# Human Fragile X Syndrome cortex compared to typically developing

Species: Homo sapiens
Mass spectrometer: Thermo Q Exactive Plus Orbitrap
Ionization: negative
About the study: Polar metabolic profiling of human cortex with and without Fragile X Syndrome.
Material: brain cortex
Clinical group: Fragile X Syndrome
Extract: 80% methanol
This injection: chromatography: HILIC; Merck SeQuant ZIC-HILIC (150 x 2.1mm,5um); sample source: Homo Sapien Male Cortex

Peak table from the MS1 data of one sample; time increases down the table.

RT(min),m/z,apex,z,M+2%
2.05,79.855,1.9e5,-,-
2.05,228.160,1.8e5,-,-
2.05,157.086,1.6e5,-,-
2.05,628.553,1.4e5,2,-
2.05,740.381,1.4e5,3,-
2.05,154.086,1.4e5,-,-
2.05,254.698,1.3e5,-,-
2.05,80.820,1.2e5,-,-
2.05,238.127,1.2e5,-,-
2.05,214.054,1.1e5,-,-
2.05,742.051,1.1e5,-,-
2.05,731.370,1.1e5,-,-
2.05,538.018,1.1e5,2,-
2.05,173.117,1.0e5,-,-
2.05,145.086,9.1e4,-,-
2.05,239.147,8.5e4,-,-
2.05,127.075,8.0e4,-,-
2.05,825.931,7.9e4,2,-
2.05,493.318,7.7e4,-,-
2.05,385.223,7.4e4,-,-
2.05,546.651,7.1e4,-,-
2.05,272.096,6.9e4,-,-
2.05,812.417,6.8e4,-,-
2.05,547.052,6.6e4,-,-
2.05,431.229,6.4e4,-,-
2.05,301.121,5.9e4,-,-
2.05,243.124,5.8e4,-,-
2.05,531.010,5.7e4,-,-
2.05,250.108,5.7e4,-,-
2.05,311.666,5.3e4,-,-
2.05,974.040,5.3e4,-,-
2.05,253.163,5.2e4,-,-
2.05,409.223,4.8e4,-,-
2.05,183.102,4.8e4,-,-
2.05,417.155,4.7e4,-,-
2.05,257.176,4.6e4,-,-
2.05,479.302,3.0e5,-,-
2.05,617.800,2.8e5,2,-
2.05,273.128,2.6e5,-,-
2.05,485.486,2.5e5,-,-
